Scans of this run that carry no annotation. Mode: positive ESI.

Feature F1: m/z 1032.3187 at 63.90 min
# m/z (Th),Abundance
983.233,100
237.068,3
239.053,3
238.087,2

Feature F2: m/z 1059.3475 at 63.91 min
# m/z (Th),Abundance
982.207,100
749.671,22
1041.468,21
430.396,15
1042.095,15
283.157,12
474.386,10
782.580,10
871.168,10
897.552,10
371.130,9
970.664,8
788.626,8
938.457,8
996.883,7
845.645,7
999.741,7
355.085,6
684.298,6
836.620,6
252.922,6
914.144,6

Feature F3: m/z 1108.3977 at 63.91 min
# m/z (Th),Abundance
835.802,100
1090.073,97
1091.004,87
1073.406,60
1051.350,47
591.190,44
862.788,41
849.784,38
1048.135,35
1021.413,33
809.732,31
545.434,31
1016.100,29
982.844,29
1072.594,29
1033.789,28
1026.870,27
1064.224,26
548.505,26
429.026,26
1070.251,25
765.583,25

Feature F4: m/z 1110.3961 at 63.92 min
# m/z (Th),Abundance
1050.690,100
1092.001,95
946.782,85
1092.812,78
429.169,66
801.066,66
916.546,65
488.469,60
1065.910,56
1094.171,50
1073.236,49
1064.302,49
1052.023,45
1025.786,44
699.016,43
683.257,42
967.535,41
595.693,39
864.055,38
705.598,36
341.048,36
835.676,36

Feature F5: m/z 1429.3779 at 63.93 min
# m/z (Th),Abundance
1412.157,100
852.448,79
1412.983,77
1125.732,57
989.739,44
1394.310,30
445.286,21

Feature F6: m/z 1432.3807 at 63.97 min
# m/z (Th),Abundance
826.626,100
1378.107,19
819.220,8

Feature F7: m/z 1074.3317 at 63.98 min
# m/z (Th),Abundance
431.112,100
355.044,86
357.062,82
373.165,80
372.195,79
429.207,77
343.068,73
356.051,71
446.163,49
341.207,49
281.147,48
371.147,45
447.097,45
1056.030,45
507.233,39
445.238,37
505.080,34
523.191,34
267.031,32
506.238,30
1056.958,30
912.632,29

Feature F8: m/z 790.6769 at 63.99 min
# m/z (Th),Abundance
184.025,100
605.568,83
184.980,14
772.766,8
649.623,7
747.537,4
666.725,3
606.468,2
186.027,2

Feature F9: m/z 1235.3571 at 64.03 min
# m/z (Th),Abundance
1187.348,100
1201.299,99
445.124,64
340.948,40
1217.948,32
753.874,30
356.785,29
355.092,28
1171.477,28
1175.777,26
839.870,25
430.051,25
1004.185,24
855.536,23
428.943,22
1190.543,22
1219.070,15
503.368,15
882.850,13
371.033,12
755.852,11
837.879,11

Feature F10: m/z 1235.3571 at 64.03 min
# m/z (Th),Abundance
1186.257,100
1217.251,31
356.023,24
1200.493,22
355.094,18
503.229,17
1088.863,16
429.123,15
1069.495,14
1174.846,14
861.888,13
265.093,12
1191.309,10
364.174,9
852.377,9
1199.691,7
430.233,7
504.297,6
341.123,6
1183.364,6
875.582,6
1178.284,5

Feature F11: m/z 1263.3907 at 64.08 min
# m/z (Th),Abundance
355.122,100
1187.331,74
341.056,63
1201.362,56
429.132,55
503.199,55
429.937,47
371.182,30
342.105,26
505.035,24
431.210,20
326.182,20
1209.169,19
965.541,19
357.190,17
359.856,16
281.054,13
372.092,13
578.701,12
900.121,11
520.392,11
1043.422,11

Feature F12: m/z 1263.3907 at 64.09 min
# m/z (Th),Abundance
429.111,100
1186.342,81
430.041,71
355.074,60
503.044,54
1200.461,51
356.216,34
341.138,32
342.184,25
504.207,22
1199.499,17
327.863,15
1157.146,15
725.987,15
1170.194,13
446.143,13
1185.262,12
1204.176,11
369.188,11
415.907,11
1245.356,11
371.339,10

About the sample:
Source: Mus musculus
MS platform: LTQ Orbitrap Velos Pro
Sample: method: lipidomics LC-MS/MS positive mode, LTQ Orbitrap Velos Pro; material: lung; time: 2 days
Dataset: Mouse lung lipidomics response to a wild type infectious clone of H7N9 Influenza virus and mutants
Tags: omics, lipidomics, H7N9
Repository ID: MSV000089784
